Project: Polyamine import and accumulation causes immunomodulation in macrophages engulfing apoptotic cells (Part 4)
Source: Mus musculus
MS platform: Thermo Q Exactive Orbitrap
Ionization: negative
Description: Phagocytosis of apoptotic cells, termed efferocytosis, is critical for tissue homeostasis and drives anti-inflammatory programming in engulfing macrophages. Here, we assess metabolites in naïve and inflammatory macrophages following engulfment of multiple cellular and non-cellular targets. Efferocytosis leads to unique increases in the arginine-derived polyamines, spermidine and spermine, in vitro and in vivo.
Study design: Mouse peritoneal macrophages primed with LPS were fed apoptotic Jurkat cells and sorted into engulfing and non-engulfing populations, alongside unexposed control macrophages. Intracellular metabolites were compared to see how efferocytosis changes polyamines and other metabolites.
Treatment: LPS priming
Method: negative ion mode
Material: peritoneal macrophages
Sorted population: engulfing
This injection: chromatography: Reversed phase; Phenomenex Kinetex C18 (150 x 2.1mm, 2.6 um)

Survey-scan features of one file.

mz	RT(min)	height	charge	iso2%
350.786	0.63	3.3e5	-	-
292.845	0.64	3.1e6	-	-
290.848	0.64	2.4e6	-	-
234.886	0.64	1.9e6	-	-
232.889	0.64	1.8e6	-	-
294.842	0.64	1.5e6	-	-
108.900	0.64	1.1e6	-	-
220.870	0.64	9.8e5	-	-
218.873	0.64	9.5e5	-	-
236.883	0.64	5.6e5	-	-
119.946	0.64	5.5e5	-	-
160.914	0.64	4.9e5	-	-
116.971	0.64	3.3e7	1	35
102.955	0.64	9.0e6	-	-
104.952	0.64	3.4e6	-	-
256.934	0.64	2.1e6	-	-
338.937	0.64	2.0e6	-	-
258.931	0.64	1.3e6	-	-
340.934	0.64	1.2e6	-	-
174.930	0.64	9.6e5	-	-
324.921	0.64	9.1e5	-	-
398.892	0.64	8.6e5	-	-
420.940	0.64	8.5e5	-	-
396.895	0.64	8.1e5	-	-
244.915	0.64	6.5e5	-	-
422.937	0.64	6.2e5	-	-
103.951	0.64	6.1e5	-	-
176.927	0.64	5.7e5	-	-
382.880	0.64	4.2e5	-	-
258.913	0.64	3.4e5	-	-
298.922	0.64	3.3e5	-	-
310.906	0.64	3.0e5	-	-
74.960	0.64	2.7e5	-	-
260.928	0.64	2.2e5	-	-
215.032	0.65	6.4e7	1	32
141.015	0.65	5.6e7	-	-
179.055	0.65	1.8e7	1	1
237.091	0.65	5.5e6	1	5
119.034	0.65	3.0e6	1	-
280.978	0.65	3.0e6	-	-
161.044	0.65	2.8e6	1	-
239.077	0.65	2.7e6	1	-
71.012	0.65	2.6e6	1	-
213.016	0.65	2.5e6	-	-
143.034	0.65	2.0e6	1	-
198.975	0.65	1.9e6	-	-
362.981	0.65	1.7e6	-	-
87.007	0.65	1.7e6	-	-
177.039	0.65	1.5e6	-	-
359.119	0.65	1.0e6	-	-
348.966	0.65	9.7e5	-	-
282.975	0.65	9.5e5	-	-
131.034	0.65	8.4e5	-	-
321.080	0.65	8.4e5	-	-
129.018	0.65	8.2e5	-	-
184.959	0.65	6.9e5	-	-
200.972	0.65	6.6e5	-	-
164.956	0.65	5.8e5	-	-
295.050	0.65	5.5e5	-	-
319.094	0.65	5.5e5	-	-
149.044	0.65	4.8e5	-	-
406.924	0.65	4.8e5	-	-
430.969	0.65	4.5e5	-	-
282.957	0.65	4.3e5	-	-
124.006	0.65	3.5e5	-	-
133.990	0.65	3.0e5	-	-
145.061	0.65	3.0e5	-	-
252.947	0.65	2.9e5	-	-
512.972	0.65	2.7e5	-	-
181.071	0.65	2.4e5	-	-
297.036	0.65	2.2e5	-	-
305.078	0.65	2.0e5	-	-
322.967	0.65	2.0e5	-	-
225.061	0.65	2.9e6	1	-
277.033	0.65	5.7e5	-	-
260.975	0.65	4.1e5	-	-
261.059	0.65	2.5e5	-	-
200.954	0.65	2.5e5	-	-
364.961	0.65	2.4e5	-	-
122.974	0.65	2.4e5	-	-
307.064	0.65	2.2e5	-	-
403.083	0.65	2.1e5	-	-
82.953	0.66	4.2e5	-	-
151.025	0.66	4.3e5	-	-
114.055	0.66	3.3e5	-	-
137.034	0.66	2.6e5	-	-
130.086	0.67	9.9e5	-	-
116.070	0.67	9.6e5	-	-
320.971	0.67	2.4e5	-	-
526.987	0.68	3.3e5	-	-
115.919	0.68	2.0e5	-	-
141.015	0.68	7.3e7	1	1
127.000	0.68	2.5e7	1	1
223.019	0.68	7.0e6	1	1
387.026	0.68	4.1e6	1	3
291.007	0.68	4.1e6	1	2
373.010	0.68	2.8e6	-	-
209.003	0.68	2.6e6	1	-
181.008	0.68	2.5e6	1	-
469.028	0.68	2.0e6	1	-
263.012	0.68	1.4e6	1	-
345.015	0.68	1.3e6	1	-
127.995	0.68	8.0e5	-	-
75.007	0.68	7.8e5	-	-
248.996	0.68	6.1e5	1	-
427.018	0.68	6.0e5	1	-
194.988	0.68	5.8e5	-	-
413.003	0.68	4.2e5	-	-
113.979	0.68	2.7e5	-	-
509.021	0.68	2.6e5	1	-
124.000	0.68	2.2e5	-	-
99.005	0.69	3.8e6	1	-
84.989	0.69	8.2e5	-	-
166.993	0.69	7.6e5	-	-
331.000	0.69	7.5e5	-	-
156.990	0.69	5.6e5	1	10
410.987	0.69	3.6e5	-	-
142.995	0.69	2.3e5	-	-
232.965	0.69	2.0e5	-	-
246.981	0.69	4.1e5	-	-
574.993	0.69	2.6e5	-	-
492.990	0.70	2.6e5	1	-
328.984	0.70	2.4e5	-	-
141.015	0.70	6.4e7	-	-
71.012	0.70	7.7e5	-	-
316.984	0.70	2.3e5	-	-
113.021	0.71	1.2e6	-	-
560.977	0.71	3.0e5	1	-
396.971	0.71	2.7e5	-	-
478.974	0.71	2.7e5	-	-
642.981	0.71	2.3e5	-	-
72.008	0.71	4.0e5	-	-
141.015	0.77	5.1e7	-	-
96.968	0.77	7.5e5	-	-
456.017	0.82	2.1e5	1	-
141.021	0.83	2.9e5	-	-
455.013	0.86	1.7e6	-	-
358.994	0.86	1.3e6	1	-
537.016	0.86	1.1e6	-	-
551.032	0.86	1.0e6	1	-
440.997	0.86	7.9e5	1	3
523.000	0.86	6.9e5	1	3
619.019	0.86	6.4e5	-	-
633.035	0.86	5.0e5	-	-
320.997	0.86	3.3e5	-	-
687.007	0.86	3.0e5	1	-
715.038	0.86	2.7e5	1	-
567.006	0.86	2.0e5	-	-
276.991	0.87	1.3e6	-	-
605.004	0.87	4.0e5	1	-
72.007	0.87	3.9e5	-	-
403.000	0.87	3.3e5	-	-
388.984	0.87	2.9e5	1	8
374.014	0.87	2.9e5	1	-
508.984	0.87	2.8e5	-	-
485.003	0.87	2.6e5	1	-
470.987	0.87	2.6e5	1	-
552.990	0.87	2.3e5	1	9
306.981	0.87	2.4e5	1	-
68.013	0.88	4.2e5	-	-
426.982	0.88	3.2e5	1	-
262.976	0.90	4.6e5	1	6
344.979	0.90	4.2e5	-	-
72.008	0.92	4.0e5	-	-
112.984	0.93	5.5e6	-	-
180.972	0.93	2.4e5	-	-
218.949	0.98	4.2e5	-	-
248.960	0.98	2.1e5	-	-
96.968	0.99	8.7e5	-	-
84.989	0.99	7.7e5	-	-
102.955	0.99	4.2e5	-	-
164.956	0.99	2.3e5	-	-
112.984	1.03	4.3e6	-	-
112.984	1.07	4.2e6	-	-
103.013	1.10	1.2e6	-	-
152.977	1.10	3.9e5	-	-
109.039	1.12	7.0e5	-	-
68.013	1.12	6.3e5	-	-
116.927	1.26	2.5e6	-	-
68.013	1.39	5.3e5	-	-
116.927	1.42	2.6e6	-	-
141.015	1.43	2.0e6	-	-
103.013	1.43	1.4e6	-	-
116.927	1.45	2.5e6	-	-
112.984	1.48	2.4e6	-	-
141.015	1.49	1.7e6	-	-
116.927	1.49	2.4e6	-	-
94.979	1.50	3.2e5	-	-
134.893	1.57	3.0e5	-	-
112.984	1.60	2.7e6	-	-
141.015	1.60	1.7e6	-	-
141.015	1.63	1.8e6	-	-
113.034	1.63	2.7e5	1	-
85.003	1.67	2.7e5	-	-
188.971	1.67	2.4e5	-	-
115.050	1.69	3.3e5	1	-
134.046	1.70	2.7e5	-	-
84.989	1.70	5.3e5	-	-
130.991	1.70	4.6e5	-	-
112.984	1.71	4.6e6	-	-
106.040	1.71	2.0e6	-	-
68.013	1.71	7.2e5	1	-
203.082	1.71	4.3e5	-	-
207.011	1.72	5.2e5	-	-
187.006	1.72	2.9e5	-	-
115.075	1.72	6.9e5	1	-
221.081	1.72	2.9e5	-	-
149.993	1.72	2.3e5	-	-
149.059	1.73	5.8e5	-	-
171.101	1.73	5.2e5	1	-
244.985	1.73	4.1e5	-	-
112.984	1.74	5.6e6	1	1
141.015	1.74	4.1e6	1	-
228.160	1.74	9.4e5	1	-
241.072	1.74	7.1e5	2	-
72.008	1.74	5.6e5	-	-
102.955	1.74	2.4e5	-	-
248.079	1.75	2.6e6	2	-
185.117	1.75	2.8e5	1	-
249.077	1.75	2.1e5	2	-
87.044	1.75	2.1e5	-	-
243.160	1.76	2.5e5	-	-
114.935	1.77	2.9e5	-	-
141.016	1.77	3.5e6	-	-
362.969	1.77	3.0e5	-	-
106.040	1.78	3.6e6	-	-
103.013	1.78	2.5e6	-	-
97.039	1.78	8.6e5	-	-
82.039	1.78	5.2e5	1	-
99.018	1.78	4.7e5	1	-
91.029	1.78	4.3e5	-	-
110.034	1.78	2.6e5	-	-
242.176	1.79	4.3e6	1	-
82.028	1.79	4.1e5	-	-
331.142	1.79	2.2e5	-	-
109.039	1.79	1.6e6	1	1
129.054	1.79	7.4e5	-	-
123.055	1.79	3.9e5	-	-
412.966	1.79	3.3e5	-	-
142.050	1.79	2.0e5	1	-
239.077	1.80	8.5e6	1	1
285.083	1.80	5.8e6	1	6
299.098	1.80	4.7e6	1	6
299.044	1.80	7.4e5	-	-
124.050	1.80	6.1e5	1	7
240.077	1.80	5.8e5	1	3
275.054	1.80	3.7e5	-	-
221.067	1.80	2.3e5	-	-
121.028	1.80	1.0e6	1	-
129.091	1.83	7.6e5	1	-
297.152	1.85	2.6e6	1	5
265.147	1.85	1.5e6	1	4
144.044	1.85	2.9e5	-	-
619.288	1.85	2.7e5	1	-
202.986	1.85	2.5e5	-	-
182.988	1.86	2.4e5	-	-
221.121	1.87	6.0e6	1	3
112.984	1.87	3.7e6	-	-
207.105	1.87	1.9e6	1	3
293.175	1.87	1.7e6	1	-
161.099	1.87	4.6e5	1	-
99.018	1.87	4.3e5	-	-
188.971	1.87	2.5e5	-	-
114.933	1.87	2.2e5	-	-
174.955	1.87	2.0e5	-	-
311.168	1.88	8.5e6	1	4
116.927	1.88	4.8e6	-	-
106.039	1.88	3.4e6	-	-
153.054	1.88	9.7e5	1	-
169.049	1.88	8.1e5	1	-
115.039	1.88	7.0e5	-	-
87.007	1.88	6.7e5	1	-
109.028	1.88	6.6e5	-	-
117.927	1.88	5.5e5	1	-
124.015	1.88	3.4e5	-	-
309.174	1.88	3.0e5	1	12
108.020	1.88	2.9e5	-	-
247.082	1.88	2.3e5	1	-
233.066	1.88	2.3e5	1	-
123.901	1.88	2.2e5	-	-
325.184	1.90	6.3e6	1	4
119.033	1.90	2.3e5	-	-
143.106	1.92	4.0e7	1	-
339.199	1.92	4.5e6	1	4
305.215	1.92	4.3e5	1	-
211.094	1.92	3.1e5	1	-
87.007	1.94	2.8e5	-	-
106.039	1.95	3.5e6	-	-
351.202	1.96	4.2e5	-	-
82.039	1.96	2.8e5	-	-
293.175	1.99	3.9e5	1	-
106.039	2.01	4.0e6	-	-
389.309	2.02	1.4e6	1	-
375.293	2.02	9.3e5	1	2
239.059	2.02	8.0e5	-	-
134.893	2.02	3.8e5	-	-
365.218	2.02	2.4e5	1	-
145.051	2.02	2.1e5	-	-
157.122	2.07	1.2e6	1	-
106.039	2.08	3.2e6	-	-
106.039	2.13	4.1e6	-	-
107.035	2.19	9.3e5	-	-
145.051	2.19	4.2e5	-	-
106.039	2.20	6.7e6	1	-
120.019	2.20	6.7e5	-	-
124.014	2.20	3.0e5	-	-
130.040	2.21	3.0e5	-	-
107.035	2.24	1.4e6	-	-
120.019	2.24	7.6e5	-	-
73.015	2.24	2.1e5	-	-
106.039	2.26	1.2e7	-	-
80.000	2.26	3.3e5	-	-
106.039	2.29	1.3e7	-	-
134.035	2.31	4.2e5	-	-
106.039	2.32	1.3e7	-	-
107.035	2.33	2.3e6	-	-
120.019	2.39	7.6e5	-	-
108.019	2.39	5.3e5	-	-
93.008	2.39	4.7e5	-	-
107.043	2.40	9.0e5	1	-
145.051	2.41	9.0e5	-	-
117.927	2.41	4.6e5	-	-
107.035	2.42	2.9e6	-	-
106.039	2.43	1.7e7	1	-
65.013	2.43	5.0e5	-	-
65.997	2.43	2.5e5	-	-
116.927	2.45	4.1e6	-	-
120.019	2.45	6.5e5	-	-
130.040	2.45	6.2e5	-	-
118.040	2.45	6.0e5	-	-
106.039	2.51	1.7e7	1	-
145.051	2.51	1.0e6	-	-
118.040	2.52	6.0e5	-	-
107.035	2.53	3.1e6	-	-
131.035	2.53	9.4e5	-	-
227.201	2.56	2.4e5	1	-
106.039	2.56	1.8e7	1	-
107.035	2.56	3.3e6	-	-
118.040	2.56	6.5e5	-	-
145.051	2.58	1.2e6	-	-
107.035	2.60	2.5e6	-	-
109.039	2.61	8.6e5	-	-
107.035	2.64	3.3e6	-	-
145.051	2.64	1.2e6	-	-
279.232	2.65	3.8e5	1	-
106.039	2.67	1.9e7	-	-
108.019	2.67	4.9e5	-	-
120.019	2.69	6.2e5	-	-
124.050	2.74	4.8e5	-	-
120.019	2.76	5.7e5	-	-
124.050	2.80	4.8e5	-	-
106.039	2.82	2.0e7	-	-
145.051	2.82	1.3e6	-	-
108.019	2.82	5.7e5	-	-
106.039	2.84	2.1e7	1	-
107.035	2.84	3.8e6	-	-
109.039	2.84	8.5e5	-	-
145.051	2.87	1.4e6	-	-
118.040	2.87	7.2e5	-	-
107.035	2.88	4.0e6	-	-
120.019	2.88	7.7e5	-	-
145.051	2.90	1.3e6	-	-
120.019	2.92	8.6e5	-	-
255.232	2.93	3.8e6	1	2
107.043	2.94	1.5e6	-	-
281.248	2.97	4.9e5	1	-
145.051	2.98	1.4e6	-	-
106.039	3.00	2.2e7	-	-
107.035	3.00	4.7e6	-	-
120.019	3.00	8.8e5	-	-
69.008	3.01	7.1e5	-	-
145.051	3.02	1.4e6	-	-
120.019	3.03	8.4e5	-	-
106.039	3.05	2.4e7	1	-
145.051	3.05	1.5e6	-	-
120.019	3.07	9.3e5	-	-
108.019	3.07	7.2e5	-	-
145.051	3.10	1.4e6	-	-
93.008	3.10	8.8e5	-	-
99.018	3.10	7.5e5	-	-
107.043	3.11	1.4e6	-	-
145.051	3.14	1.5e6	-	-
116.927	3.15	4.0e6	-	-
120.019	3.16	9.8e5	-	-
145.051	3.20	1.5e6	-	-
120.019	3.20	9.1e5	-	-
108.019	3.21	7.7e5	-	-
106.039	3.21	2.4e7	1	-
107.035	3.21	5.2e6	-	-
120.019	3.23	9.7e5	-	-
118.040	3.24	7.7e5	-	-
117.019	3.24	4.7e5	-	-
65.013	3.26	7.8e5	-	-
121.027	3.29	2.3e5	-	-
120.019	3.30	1.1e6	1	-
161.046	3.30	2.2e5	-	-
143.035	3.30	2.0e5	-	-
106.039	3.32	2.7e7	1	1
107.035	3.32	5.7e6	1	-
116.927	3.32	4.2e6	-	-
